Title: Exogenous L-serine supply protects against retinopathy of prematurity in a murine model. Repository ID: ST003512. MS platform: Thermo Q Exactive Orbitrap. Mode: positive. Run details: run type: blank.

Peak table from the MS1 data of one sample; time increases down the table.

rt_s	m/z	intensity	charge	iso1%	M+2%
603	204.1335	7.2e3	-	-	-
603	332.0939	6.7e3	-	-	-
603	234.9098	6.6e3	-	-	-
603	122.1062	6.1e3	-	-	-
603	178.1220	6.0e3	-	-	-
605	173.0915	9.6e3	-	-	-
605	144.0649	6.0e3	-	-	-
606	646.1597	8.5e3	-	-	-
606	116.0818	7.5e3	-	-	-
606	474.8925	6.3e3	-	-	-
606	373.1197	6.0e3	-	-	-
607	124.1119	8.3e3	-	-	-
607	122.0079	7.4e3	-	-	-
607	135.1165	6.9e3	-	-	-
609	89.0349	3.0e4	-	-	-
609	229.1538	2.7e4	-	-	-
609	144.9510	2.6e4	-	-	-
609	178.1068	2.4e4	-	-	-
609	114.1128	6.2e3	-	-	-
610	370.0510	3.1e4	-	-	-
610	426.0462	1.5e4	-	-	-
610	392.0328	1.1e4	-	-	-
610	185.1642	7.0e3	-	-	-
610	252.1252	6.4e3	-	-	-
611	146.1535	5.9e3	-	-	-
614	140.0339	6.0e3	-	-	-
616	160.1075	2.5e4	-	-	-
617	105.0741	1.8e4	-	-	-
617	278.9021	1.8e4	-	-	-
617	242.9719	1.8e4	-	-	-
617	347.1438	6.3e3	-	-	-
618	145.0968	7.0e3	-	-	-
620	192.0317	3.8e4	-	-	-
620	126.0741	6.9e3	-	-	-
620	213.0724	6.7e3	-	-	-
620	264.9537	6.3e3	-	-	-
621	145.0140	3.5e4	-	-	-
621	144.9508	3.1e4	-	-	-
621	146.0266	2.0e4	-	-	-
621	331.0628	7.0e3	-	-	-
621	142.0860	6.1e3	-	-	-
622	204.0859	7.8e3	-	-	-
622	78.3587	7.0e3	-	-	-
624	426.0463	1.2e4	-	-	-
624	196.0389	8.1e3	-	-	-
624	244.1898	7.1e3	-	-	-
624	207.1583	6.6e3	-	-	-
624	244.0919	6.0e3	-	-	-
625	265.0074	1.5e4	-	-	-
625	286.9892	1.4e4	-	-	-
625	184.1802	8.5e3	-	-	-
625	94.9299	7.9e3	-	-	-
625	250.0853	7.4e3	-	-	-
625	436.1958	6.0e3	-	-	-
627	144.9498	3.8e4	-	-	-
627	146.9472	1.8e4	-	-	-
627	116.1070	1.1e4	-	-	-
627	234.9098	7.0e3	-	-	-
627	382.8753	6.9e3	-	-	-
627	721.6430	6.5e3	-	-	-
628	219.0467	1.8e4	-	-	-
628	78.3582	6.5e3	-	-	-
629	384.1137	2.5e4	-	-	-
629	198.0366	1.9e4	-	-	-
629	88.0397	1.1e4	-	-	-
629	144.0650	7.5e3	-	-	-
629	146.9251	6.5e3	-	-	-
629	183.1009	6.4e3	-	-	-
631	176.0548	3.1e4	1	17	-
631	134.0445	2.2e4	-	-	-
631	188.1274	8.7e3	-	-	-
631	532.4378	7.2e3	-	-	-
631	447.3454	7.1e3	-	-	-
632	144.9505	3.6e4	-	-	-
632	144.1016	6.2e3	-	-	-
632	211.1045	6.0e3	-	-	-
635	294.8760	8.8e3	-	-	-
635	176.0913	6.0e3	-	-	-
636	84.6851	6.2e3	-	-	-
636	150.0545	6.0e3	-	-	-
636	96.0114	5.9e3	-	-	-
638	122.0712	3.6e4	-	-	-
638	140.0815	3.1e4	-	-	-
638	96.0811	2.7e4	-	-	-
638	126.0660	2.4e4	-	-	-
638	136.0866	2.3e4	-	-	-
638	138.0658	1.5e4	-	-	-
638	100.0508	1.2e4	-	-	-
638	193.1076	9.5e3	-	-	-
638	213.1589	8.1e3	-	-	-
638	225.1952	7.6e3	-	-	-
638	96.0559	7.6e3	-	-	-
638	230.1391	7.4e3	-	-	-
638	229.1427	7.0e3	-	-	-
638	311.2610	6.5e3	-	-	-
638	127.1228	6.3e3	-	-	-
638	107.0857	6.2e3	-	-	-
639	144.0650	7.3e3	-	-	-
639	388.3408	6.7e3	-	-	-
639	164.1276	6.2e3	-	-	-
